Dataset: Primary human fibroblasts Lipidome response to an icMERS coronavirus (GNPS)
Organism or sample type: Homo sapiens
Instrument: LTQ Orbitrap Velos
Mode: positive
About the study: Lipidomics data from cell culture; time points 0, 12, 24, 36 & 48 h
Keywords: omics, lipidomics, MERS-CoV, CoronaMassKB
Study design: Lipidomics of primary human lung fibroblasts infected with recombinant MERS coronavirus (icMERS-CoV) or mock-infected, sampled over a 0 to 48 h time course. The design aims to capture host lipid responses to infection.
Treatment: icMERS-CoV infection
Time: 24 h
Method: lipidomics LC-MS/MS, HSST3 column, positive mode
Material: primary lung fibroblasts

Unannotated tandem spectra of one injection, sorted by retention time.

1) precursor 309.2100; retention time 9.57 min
[119.0490, 100] [135.0802, 19] [175.1114, 17] [193.1218, 36] [195.1375, 20] [221.1167, 53] [233.1503, 14] [235.1326, 23] [249.1842, 36] [253.1427, 57] [277.1790, 94] [281.2099, 15] [291.1949, 97] [291.2304, 15]

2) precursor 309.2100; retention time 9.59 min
[173.1494, 5] [195.1975, 5] [209.1698, 4] [221.1486, 8] [235.2098, 5] [249.1599, 6] [251.2757, 6] [253.1366, 45] [263.1918, 8] [273.2224, 9] [277.1899, 58] [281.2514, 19] [291.2055, 100] [292.2771, 7]

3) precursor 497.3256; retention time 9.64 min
[95.0860, 8] [106.8925, 10] [116.1068, 25] [119.0490, 16] [123.0416, 9] [123.0807, 10] [195.0979, 11] [240.1926, 8] [264.1960, 18] [267.2423, 8] [283.2317, 9] [361.1621, 17] [379.2368, 9] [410.2195, 100]

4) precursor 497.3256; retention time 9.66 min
[210.1485, 9] [367.2190, 9] [379.3129, 9] [383.2107, 7] [410.2407, 76] [423.3484, 11] [437.2865, 33] [438.4904, 7] [439.4146, 30] [451.5150, 11] [461.3758, 9] [465.3224, 42] [479.2955, 100] [480.3988, 33]

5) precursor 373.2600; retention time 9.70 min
[271.3015, 4] [297.2004, 5] [299.2420, 5] [300.3352, 4] [313.2694, 11] [315.3130, 6] [316.3607, 4] [317.2092, 34] [327.3270, 7] [328.3301, 3] [341.2865, 7] [355.3131, 57] [356.2102, 100] [357.0902, 9]

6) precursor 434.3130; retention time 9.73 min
[98.9847, 5] [115.0756, 6] [123.1167, 7] [202.1066, 7] [249.1600, 6] [277.1608, 6] [306.1653, 4] [333.1418, 5] [334.7279, 7] [350.2434, 37] [374.2221, 6] [376.2587, 100] [416.2897, 44] [434.3127, 59]

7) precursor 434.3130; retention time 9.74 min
[209.2233, 3] [323.1571, 5] [333.3777, 3] [334.7456, 12] [375.4238, 3] [376.3287, 58] [385.1574, 4] [387.3612, 3] [388.2382, 3] [389.3573, 5] [398.3943, 3] [402.3246, 5] [416.2827, 100] [417.2750, 24]

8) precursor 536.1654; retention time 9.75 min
[149.0447, 50] [167.0553, 15] [221.0839, 11] [223.0632, 10] [225.0424, 4] [239.0945, 7] [281.0508, 57] [299.0614, 100] [326.9651, 5] [341.0175, 8] [344.9759, 20] [359.0280, 17] [415.0360, 47] [503.1063, 3]

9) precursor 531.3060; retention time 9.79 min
[376.3645, 62] [387.2385, 30] [391.4047, 23] [418.4283, 20] [430.3834, 25] [441.5066, 15] [457.4528, 15] [471.3362, 42] [473.4850, 33] [495.1598, 16] [499.3251, 65] [512.7370, 22] [513.4339, 100] [514.4035, 63]

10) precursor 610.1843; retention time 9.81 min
[149.0446, 49] [167.0552, 14] [221.0838, 49] [225.0425, 9] [239.0944, 32] [266.9985, 12] [281.0507, 28] [285.0092, 100] [299.0613, 50] [344.9758, 16] [355.0692, 88] [400.9841, 25] [415.0360, 8] [418.9945, 17]

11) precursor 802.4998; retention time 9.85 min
[617.7484, 76] [643.1952, 18] [666.5337, 16] [689.8324, 21] [739.1884, 26] [742.4170, 20] [744.5402, 22] [758.4985, 22] [759.6075, 18] [770.4670, 53] [771.4084, 16] [772.6791, 17] [784.6508, 100] [785.5952, 53]

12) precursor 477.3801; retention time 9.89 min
[102.0803, 75] [209.0805, 100] [309.2664, 5] [364.2441, 8] [365.3219, 5] [376.2819, 19] [377.2131, 2] [390.2938, 14] [403.2843, 3] [417.3457, 3] [419.3330, 3] [445.3560, 4] [459.3250, 16] [460.2605, 15]

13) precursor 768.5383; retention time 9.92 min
[523.9283, 14] [627.7778, 15] [683.3711, 16] [708.4636, 27] [715.5043, 14] [719.3625, 20] [724.6864, 45] [727.9152, 29] [733.5822, 26] [736.2460, 39] [737.3348, 15] [750.4559, 100] [751.3760, 46] [759.4547, 20]

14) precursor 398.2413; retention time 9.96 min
[119.1270, 6] [310.2277, 7] [324.3657, 7] [335.2344, 17] [338.2377, 15] [339.2513, 6] [340.3297, 15] [352.3367, 9] [353.3284, 29] [363.2960, 18] [366.4010, 20] [379.4371, 8] [380.3262, 100] [381.3524, 73]

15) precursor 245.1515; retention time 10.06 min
[123.0065, 18] [149.1021, 29] [185.1509, 14] [187.2101, 28] [189.1111, 33] [199.2434, 18] [201.1891, 11] [203.2030, 58] [209.2360, 11] [213.1945, 10] [215.1314, 9] [217.1402, 51] [227.1603, 100] [245.1537, 71]

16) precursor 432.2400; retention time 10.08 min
[209.1349, 3] [210.9802, 2] [321.0465, 18] [322.0331, 4] [322.9730, 12] [344.1198, 4] [369.3777, 3] [387.2382, 100] [388.2096, 3] [390.3294, 2] [397.4019, 3] [400.2430, 5] [414.3688, 20] [415.2853, 31]

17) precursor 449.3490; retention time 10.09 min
[181.0959, 2] [376.2590, 100] [390.2743, 15] [391.2755, 2] [392.1098, 5] [393.1116, 18]

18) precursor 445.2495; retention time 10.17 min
[341.1478, 5] [357.3962, 2] [371.3308, 2] [385.1355, 3] [387.3352, 5] [399.3374, 2] [400.9106, 3] [409.3427, 3] [413.3644, 5] [426.6501, 4] [427.3831, 15] [428.3356, 8] [429.1927, 100] [430.0831, 3]

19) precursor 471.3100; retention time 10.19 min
[184.1889, 8] [302.2965, 7] [331.2252, 18] [371.2828, 100] [372.3289, 6] [411.2952, 11] [412.3496, 21] [413.3524, 8] [415.3022, 10] [424.3494, 22] [439.2603, 7] [441.3391, 47] [453.3669, 25] [454.3126, 13]

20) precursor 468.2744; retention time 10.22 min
[279.3136, 8] [336.2520, 9] [384.2871, 15] [405.0265, 12] [406.1812, 8] [408.3919, 20] [410.3467, 56] [412.2731, 15] [423.3182, 9] [433.3849, 13] [436.2434, 15] [449.4268, 36] [450.3623, 100] [451.3546, 25]

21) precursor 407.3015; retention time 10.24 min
[304.3212, 5] [305.2122, 20] [306.2471, 7] [307.3199, 20] [347.2379, 7] [349.2820, 6] [351.2174, 3] [361.3925, 3] [371.3665, 5] [375.2554, 6] [376.3509, 8] [389.3410, 39] [390.3435, 100] [391.0197, 3]

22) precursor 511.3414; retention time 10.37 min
[325.3651, 14] [379.3609, 14] [381.2551, 10] [393.4130, 10] [423.2785, 10] [424.3367, 9] [435.4216, 11] [437.3322, 17] [451.2068, 57] [453.4077, 94] [475.3706, 16] [479.3681, 37] [493.3454, 100] [494.3267, 34]

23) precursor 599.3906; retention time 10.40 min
[102.0914, 2] [123.1169, 5] [166.1589, 3] [184.1694, 43] [202.1071, 2] [216.1228, 42] [285.1809, 3] [298.2013, 30] [302.1961, 9] [385.2694, 14] [459.2698, 4] [467.3478, 2] [499.3012, 17] [599.3902, 100]

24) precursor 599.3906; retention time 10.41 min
[166.1291, 4] [184.1389, 54] [202.2105, 3] [216.1331, 55] [298.1992, 100] [298.8638, 6] [302.2123, 26] [385.3155, 26] [459.3347, 11] [467.4246, 37] [499.3470, 89] [543.0443, 7] [567.3682, 3] [581.4637, 7]

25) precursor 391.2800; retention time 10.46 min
[123.0806, 10] [137.0959, 10] [140.1432, 12] [149.0234, 9] [161.0359, 41] [179.0464, 13] [289.1768, 23] [290.1572, 17] [292.2020, 23] [293.2053, 13] [306.1798, 31] [307.1836, 55] [335.0440, 100] [373.2333, 21]

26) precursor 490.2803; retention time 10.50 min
[370.2726, 9] [387.2652, 23] [430.1555, 11] [431.2698, 10] [432.4128, 14] [434.2980, 9] [437.3480, 11] [445.4755, 13] [449.1927, 8] [455.4120, 20] [458.3291, 24] [472.3408, 81] [473.3050, 100] [474.1325, 8]

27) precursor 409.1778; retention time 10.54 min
[140.0415, 8] [255.2273, 5] [307.2171, 7] [308.2489, 9] [309.3411, 5] [335.3012, 10] [349.2372, 14] [351.3066, 11] [363.3876, 12] [373.3606, 8] [377.3208, 16] [390.2794, 22] [391.3009, 100] [392.2883, 28]

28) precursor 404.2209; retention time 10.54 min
[140.1435, 3] [149.0594, 4] [154.0860, 6] [251.1612, 48] [252.1640, 9] [292.2017, 20] [302.1866, 10] [320.1598, 6] [320.1953, 4] [332.1595, 6] [333.2390, 22] [334.2411, 5] [376.2591, 100] [386.2686, 3]

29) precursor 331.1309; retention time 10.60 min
[174.9675, 55] [180.9845, 5] [196.2004, 13] [209.1452, 6] [227.1031, 8] [231.0446, 31] [253.1218, 6] [271.2586, 6] [275.0473, 100] [277.2259, 5] [289.2153, 6] [295.2323, 11] [313.1790, 38] [314.1555, 6]

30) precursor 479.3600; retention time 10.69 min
[102.1277, 40] [103.1309, 20] [161.0361, 10] [163.0515, 35] [165.0675, 4] [179.0463, 25] [193.0620, 59] [308.1964, 24] [367.0700, 7] [369.1825, 4] [374.2435, 14] [392.2536, 41] [423.1327, 100] [447.1692, 7]

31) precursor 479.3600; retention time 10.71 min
[102.1379, 3] [391.3796, 4] [392.3078, 100] [393.1891, 4] [419.4058, 2] [421.4247, 4] [423.2008, 49] [424.1828, 3] [444.3724, 3] [447.2530, 10] [460.3665, 3] [461.3936, 12] [462.3337, 4]

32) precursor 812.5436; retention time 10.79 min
[207.8876, 34] [454.3351, 3] [605.6598, 31] [627.6136, 100] [628.6261, 3] [645.7310, 4] [714.7146, 18] [724.5637, 3] [725.6040, 38] [763.6260, 2] [777.5610, 5] [780.5264, 3] [794.4708, 6] [795.5969, 6]

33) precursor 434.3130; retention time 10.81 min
[98.9840, 23] [115.0751, 8] [165.1019, 22] [166.1054, 11] [183.1135, 7] [308.1981, 13] [333.1359, 15] [350.2390, 8] [374.2437, 7] [376.2588, 100] [389.1961, 12] [416.2839, 8] [416.3274, 7] [434.3141, 27]

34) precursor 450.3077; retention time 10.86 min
[112.1154, 29] [140.1065, 95] [195.0530, 29] [209.1810, 28] [217.0148, 31] [221.1170, 41] [265.7246, 26] [276.9287, 31] [308.1964, 83] [345.3831, 28] [375.2458, 86] [392.2532, 98] [393.2572, 100] [409.1832, 28]

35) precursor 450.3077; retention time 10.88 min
[377.3450, 3] [391.3568, 6] [392.2785, 100] [393.2890, 60] [393.9701, 2] [405.4324, 3] [406.3329, 2] [419.3580, 4] [432.3570, 2] [433.3336, 18] [434.3482, 3]

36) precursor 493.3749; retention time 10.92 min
[102.0855, 64] [118.0580, 2] [380.2659, 18] [381.2605, 16] [392.2737, 100] [393.2376, 2] [419.3494, 3] [433.3494, 6] [435.2489, 10] [461.2639, 6] [474.5240, 3] [475.3231, 17] [476.4174, 10] [493.3764, 21]

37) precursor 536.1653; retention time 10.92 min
[149.0447, 52] [167.0553, 15] [221.0840, 11] [223.0632, 10] [225.0429, 4] [239.0944, 7] [281.0509, 59] [299.0615, 100] [326.9653, 5] [341.0174, 8] [344.9760, 20] [359.0282, 15] [415.0360, 47] [503.1067, 3]

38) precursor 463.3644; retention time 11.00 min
[123.0809, 2] [147.1167, 5] [149.0589, 3] [275.0076, 40] [351.0387, 26] [376.2594, 51] [407.1011, 100]

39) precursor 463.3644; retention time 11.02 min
[376.3310, 28] [403.3852, 2] [405.4283, 4] [407.1617, 100] [407.9943, 3] [431.2186, 6] [445.4270, 14] [446.2271, 22]

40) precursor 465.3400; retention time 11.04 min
[308.1965, 100] [374.2432, 52] [392.2537, 89]

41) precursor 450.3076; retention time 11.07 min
[308.1960, 61] [322.8739, 2] [374.2434, 36] [392.2535, 100] [450.3076, 7]

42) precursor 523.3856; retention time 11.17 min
[132.1053, 100] [392.3371, 6] [435.4030, 6] [436.3486, 7] [449.1697, 6] [463.2528, 10] [465.4331, 11] [477.4146, 6] [487.4680, 5] [491.3499, 15] [504.6019, 5] [505.3220, 60] [506.2942, 12] [514.0125, 4]

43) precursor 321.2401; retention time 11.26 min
[151.0927, 2] [221.1147, 18] [245.1772, 3] [251.1240, 100] [251.8942, 3] [285.3521, 2] [291.1798, 3] [303.1821, 15]

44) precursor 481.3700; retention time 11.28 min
[209.1354, 3] [249.2443, 4] [309.1851, 2] [392.2910, 22] [393.2595, 100] [394.2653, 97] [407.3424, 2] [421.2351, 5] [422.2631, 3] [423.2481, 4] [445.2955, 2] [449.3121, 4] [462.4065, 4] [463.3404, 19]

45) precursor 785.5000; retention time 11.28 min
[120.9659, 6] [133.0857, 15] [184.0736, 10] [199.1690, 37] [207.9976, 100] [209.0014, 8] [227.1994, 21] [359.4028, 4] [363.3002, 3] [532.0156, 3] [541.0410, 4] [578.5215, 24] [600.5037, 12] [701.5920, 4]

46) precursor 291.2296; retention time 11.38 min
[151.0726, 10] [207.1364, 3] [221.1507, 100] [291.2286, 28]

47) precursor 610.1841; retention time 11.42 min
[149.0446, 18] [167.0550, 5] [221.0837, 29] [225.0424, 3] [239.0943, 18] [266.9981, 5] [281.0507, 14] [285.0092, 36] [299.0612, 24] [344.9759, 6] [355.0691, 100] [400.9836, 12] [415.0360, 9] [418.9945, 9]

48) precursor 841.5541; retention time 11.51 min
[450.3675, 6] [655.7165, 7] [656.6942, 100] [740.8192, 8] [753.5895, 6] [754.6964, 6] [759.7476, 6] [781.2969, 7] [797.8834, 6] [806.6011, 9] [809.5182, 15] [811.3672, 8] [823.5703, 27] [824.6038, 83]

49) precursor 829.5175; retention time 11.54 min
[227.2079, 31] [546.5182, 29] [644.6938, 35] [716.5898, 47] [741.9253, 28] [742.6793, 100] [768.1388, 18] [771.5850, 20] [794.6936, 22] [797.6534, 49] [811.8805, 49] [812.7201, 89] [813.3492, 29] [821.1724, 73]

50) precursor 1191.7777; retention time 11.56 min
[586.4701, 31] [677.6965, 31] [703.9307, 36] [879.8474, 57] [923.5776, 57] [964.3909, 48] [1022.9128, 31] [1060.1942, 36] [1080.6775, 32] [1104.6859, 39] [1160.4761, 32] [1165.9153, 35] [1173.7474, 100] [1175.6979, 86]

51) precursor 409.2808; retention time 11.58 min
[255.2583, 3] [261.2268, 3] [311.3327, 8] [336.2164, 3] [349.2941, 7] [351.2071, 4] [353.3408, 3] [363.3799, 5] [367.2784, 3] [373.4300, 2] [377.3238, 5] [391.3055, 53] [392.2657, 100] [393.0795, 2]

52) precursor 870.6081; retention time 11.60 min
[520.3727, 26] [586.2784, 29] [685.7185, 72] [692.4028, 27] [773.2178, 26] [783.7522, 30] [803.7008, 100] [806.9449, 32] [809.0607, 36] [817.5223, 26] [839.7145, 31] [852.5587, 66] [853.2716, 50] [861.7429, 81]

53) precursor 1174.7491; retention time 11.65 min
[503.5996, 64] [551.3590, 38] [679.5251, 55] [850.5383, 41] [917.3844, 39] [933.7161, 46] [1001.8004, 46] [1087.3235, 44] [1088.4561, 37] [1133.8153, 66] [1138.6920, 98] [1141.5115, 65] [1144.5266, 46] [1156.7513, 100]

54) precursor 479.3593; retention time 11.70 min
[100.0091, 2] [123.9658, 2] [161.2022, 2] [218.8046, 2] [308.1967, 64] [374.2430, 43] [392.2533, 100] [393.1977, 2] [460.7226, 2] [477.2000, 2]

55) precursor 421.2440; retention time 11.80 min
[319.1576, 100] [320.0457, 4] [337.1355, 18] [375.2924, 8] [376.2732, 38] [403.2367, 10] [404.2696, 2]

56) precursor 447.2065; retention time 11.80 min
[161.0725, 1] [165.0310, 8] [241.0620, 3] [297.1252, 6] [335.0798, 1] [353.1875, 45] [391.1429, 23] [447.2051, 100]

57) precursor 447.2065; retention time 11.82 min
[289.1520, 5] [297.1075, 3] [335.2683, 4] [353.2060, 65] [377.3263, 3] [387.3623, 3] [389.2733, 4] [391.1441, 100] [403.3501, 3] [415.2885, 7] [428.3227, 4] [429.2800, 15] [430.2395, 7] [431.0988, 33]

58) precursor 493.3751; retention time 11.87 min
[102.0758, 69] [374.2520, 10] [380.3745, 4] [381.2658, 4] [392.2807, 100] [417.4139, 11] [433.1789, 14] [435.3485, 14] [447.3805, 4] [448.4030, 7] [457.3631, 4] [461.2885, 12] [475.3292, 35] [476.3022, 30]

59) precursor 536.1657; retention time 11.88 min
[149.0447, 51] [167.0552, 16] [221.0838, 10] [223.0633, 10] [239.0943, 7] [281.0509, 56] [299.0615, 100] [326.9647, 5] [341.0174, 8] [344.9759, 19] [359.0282, 16] [411.0974, 4] [415.0360, 47] [468.1624, 7]

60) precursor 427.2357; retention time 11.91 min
[101.0597, 16] [111.0438, 17] [123.0415, 11] [129.0545, 10] [139.1113, 11] [140.1067, 100] [149.0232, 19] [149.0595, 9] [193.0490, 27] [203.1280, 9] [217.0849, 17] [233.1516, 7] [341.0644, 32] [359.0758, 15]

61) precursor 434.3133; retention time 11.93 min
[98.9841, 11] [102.1277, 35] [139.0726, 3] [266.1862, 26] [308.1970, 9] [319.3001, 4] [350.2431, 100] [376.2594, 7]

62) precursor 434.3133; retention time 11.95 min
[319.3830, 3] [321.0712, 4] [322.0520, 4] [322.9756, 11] [325.0219, 3] [332.3260, 6] [350.3172, 100] [374.2629, 5] [376.3844, 5] [392.4226, 3] [399.2912, 3] [402.3081, 2] [416.3404, 20] [417.3749, 13]

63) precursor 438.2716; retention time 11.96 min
[96.0808, 15] [97.0838, 5] [169.1333, 6] [228.1579, 2] [291.1903, 8] [298.2007, 38] [308.1963, 15] [309.1997, 32] [337.1856, 3] [338.2319, 100] [374.2411, 5] [375.2467, 32] [392.2553, 5] [393.2569, 59]

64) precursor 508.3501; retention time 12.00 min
[223.1671, 14] [421.3372, 7] [448.1954, 3] [450.2978, 4] [489.7867, 5] [490.5381, 17] [491.3697, 100] [499.9786, 2]

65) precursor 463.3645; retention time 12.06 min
[351.3416, 10] [362.4268, 8] [375.3907, 8] [376.3409, 75] [399.2359, 7] [403.3489, 18] [404.2574, 5] [405.3431, 18] [407.2492, 11] [417.1130, 8] [427.4853, 8] [431.4328, 13] [445.3352, 69] [446.2323, 100]

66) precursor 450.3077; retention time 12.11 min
[102.1271, 2] [106.8889, 2] [123.0807, 3] [169.1328, 4] [170.1423, 7] [237.0899, 3] [269.1170, 4] [288.2916, 3] [308.1964, 51] [319.1613, 2] [334.2022, 2] [355.1914, 3] [374.2428, 31] [392.2535, 100]

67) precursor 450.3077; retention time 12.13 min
[362.3168, 4] [363.3975, 2] [376.3139, 4] [377.4596, 3] [390.3284, 4] [392.3292, 100] [392.9990, 7] [393.9651, 3] [404.4344, 2] [408.3821, 3] [418.4037, 2] [431.3973, 5] [432.3791, 19] [433.3222, 10]

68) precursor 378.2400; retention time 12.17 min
[210.1858, 3] [211.1445, 2] [266.1786, 28] [276.2044, 2] [277.1620, 2] [294.1588, 8] [295.2090, 5] [320.2648, 2] [333.2547, 11] [333.9170, 1] [337.2359, 1] [360.1852, 14] [361.1922, 7] [378.2405, 100]

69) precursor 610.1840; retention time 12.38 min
[149.0445, 16] [167.0550, 5] [221.0837, 24] [225.0423, 3] [239.0941, 15] [266.9985, 3] [281.0505, 13] [285.0090, 27] [299.0611, 22] [344.9759, 4] [355.0690, 100] [400.9841, 10] [415.0356, 11] [418.9943, 8]

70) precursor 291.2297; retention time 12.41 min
[139.0725, 19] [149.0595, 4] [151.0725, 12] [193.0491, 2] [209.1505, 11] [221.1506, 100] [291.2285, 71]

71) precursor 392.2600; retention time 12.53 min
[207.1124, 6] [224.1390, 3] [290.1848, 2] [307.1846, 6] [308.1967, 100] [374.2433, 44]

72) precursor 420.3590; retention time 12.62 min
[276.2327, 8] [318.3147, 8] [333.2658, 31] [346.2826, 10] [360.4432, 13] [362.2973, 12] [374.3511, 8] [376.2802, 8] [385.3367, 14] [388.3304, 10] [402.2800, 100] [403.3083, 39] [405.4268, 13] [411.9336, 16]

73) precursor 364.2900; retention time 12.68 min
[123.0800, 20] [123.1163, 48] [140.1431, 40] [141.1474, 22] [149.0595, 100] [154.1221, 36] [229.1428, 80] [272.1770, 25] [273.1833, 77] [290.2106, 94] [291.2136, 36] [346.2351, 40] [346.2712, 35] [347.2549, 38]

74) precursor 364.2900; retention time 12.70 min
[88.0893, 10] [123.1199, 11] [149.1404, 8] [195.2092, 8] [248.2339, 12] [266.2859, 13] [272.2235, 9] [290.2305, 24] [291.2402, 14] [307.3709, 10] [329.3971, 8] [332.3855, 8] [346.3386, 95] [347.2857, 100]

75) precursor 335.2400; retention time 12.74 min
[217.1959, 3] [265.2719, 2] [275.3276, 3] [277.2914, 4] [293.3594, 3] [299.3326, 3] [303.2662, 5] [305.2541, 2] [317.2357, 100] [318.1909, 4]

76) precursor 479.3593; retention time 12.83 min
[323.3804, 2] [361.3610, 2] [365.3016, 3] [366.3194, 5] [367.3089, 5] [391.3514, 3] [392.3242, 100] [419.3174, 8] [421.3743, 9] [447.3953, 4] [460.5311, 3] [461.3574, 19] [462.3560, 5]

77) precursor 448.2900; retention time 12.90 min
[346.2612, 6] [385.0582, 3] [388.3523, 3] [389.2182, 4] [390.2680, 100] [391.2570, 5] [392.4177, 5] [393.2061, 10] [412.3881, 3] [413.2876, 4] [416.3259, 6] [430.2664, 25] [431.2317, 15] [432.0923, 18]

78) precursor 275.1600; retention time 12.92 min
[149.1155, 12] [153.1184, 19] [163.1096, 11] [187.2140, 9] [191.0741, 17] [201.1501, 17] [205.1144, 15] [215.2415, 12] [219.1374, 28] [229.1507, 33] [233.1107, 42] [247.2114, 19] [257.1985, 100] [258.0981, 11]

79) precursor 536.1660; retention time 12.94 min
[147.0654, 2] [149.0447, 50] [167.0552, 14] [221.0840, 9] [223.0632, 10] [225.0425, 4] [239.0945, 6] [281.0509, 57] [299.0615, 100] [326.9647, 4] [341.0173, 8] [344.9757, 20] [359.0281, 16] [415.0360, 47]

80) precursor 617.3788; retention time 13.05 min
[387.1910, 100] [473.2975, 33] [478.5583, 9] [504.5972, 10] [505.4994, 10] [523.4252, 7] [540.3888, 7] [541.4464, 12] [557.3000, 13] [559.2876, 49] [585.3821, 13] [599.4247, 64] [600.4504, 20] [608.8959, 25]

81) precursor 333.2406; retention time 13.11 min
[149.0243, 5] [211.2205, 9] [233.2355, 5] [245.2162, 7] [255.1695, 17] [263.2505, 13] [273.2416, 23] [277.1977, 5] [287.2977, 7] [291.2535, 7] [297.2748, 8] [301.3171, 4] [315.2553, 100] [316.2842, 9]

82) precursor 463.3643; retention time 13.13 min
[375.3611, 7] [376.3153, 49] [400.2694, 6] [401.3858, 7] [403.2002, 19] [405.2737, 13] [407.0594, 14] [417.3393, 8] [418.4778, 12] [427.4086, 8] [431.3384, 16] [445.3442, 100] [446.2260, 90] [454.9065, 76]

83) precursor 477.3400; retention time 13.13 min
[102.1278, 100] [123.1168, 9] [138.0493, 8] [149.0595, 3] [323.2550, 4] [351.2043, 2] [357.1471, 2] [365.2530, 12] [445.2372, 2]

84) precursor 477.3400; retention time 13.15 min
[102.0709, 14] [323.3430, 7] [365.2841, 25] [390.2648, 100] [401.3772, 13] [417.2855, 10] [419.3763, 7] [421.2216, 6] [439.3604, 18] [441.3391, 9] [445.2764, 19] [459.3258, 48] [460.2766, 27] [468.9135, 7]

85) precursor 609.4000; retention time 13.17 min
[227.1971, 8] [281.0720, 2] [355.1018, 37] [549.1872, 4] [577.3018, 4] [591.6057, 7] [592.5809, 27] [601.0706, 100]

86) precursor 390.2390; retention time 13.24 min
[223.1467, 4] [306.2518, 100] [307.1888, 18] [362.2950, 5]

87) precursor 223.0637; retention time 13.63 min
[121.1305, 3] [123.1228, 3] [125.0867, 3] [139.1357, 3] [149.1630, 4] [153.1733, 2] [167.1766, 7] [177.0861, 17] [179.1786, 3] [204.2007, 2] [205.1892, 49] [207.0249, 100] [207.8561, 4] [208.9043, 5]

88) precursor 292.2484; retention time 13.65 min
[71.0899, 7] [83.0902, 6] [85.1020, 6] [97.0586, 5] [113.0028, 33] [131.0186, 100] [151.1621, 6] [169.0866, 18] [170.0799, 14] [170.9758, 4] [191.0930, 8] [250.2371, 5] [274.1832, 27] [275.1984, 14]

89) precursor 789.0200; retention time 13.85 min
[102.0675, 8] [117.0909, 8] [121.0647, 14] [124.0807, 6] [131.0702, 14] [133.0858, 100] [147.0803, 8] [155.0988, 6] [165.0908, 10] [175.0964, 10] [177.1119, 34] [221.1381, 9] [247.2053, 27] [291.2317, 34]

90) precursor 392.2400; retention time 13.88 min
[223.1268, 3] [306.1811, 24] [307.1843, 75] [308.1866, 100] [309.1718, 2] [374.2409, 4] [392.2443, 42]

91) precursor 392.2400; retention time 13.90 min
[223.1673, 2] [224.1508, 3] [289.2422, 3] [290.2284, 4] [306.2457, 30] [307.2354, 100] [308.2369, 75] [309.2085, 10] [363.3265, 6] [364.3175, 4] [374.3296, 38]
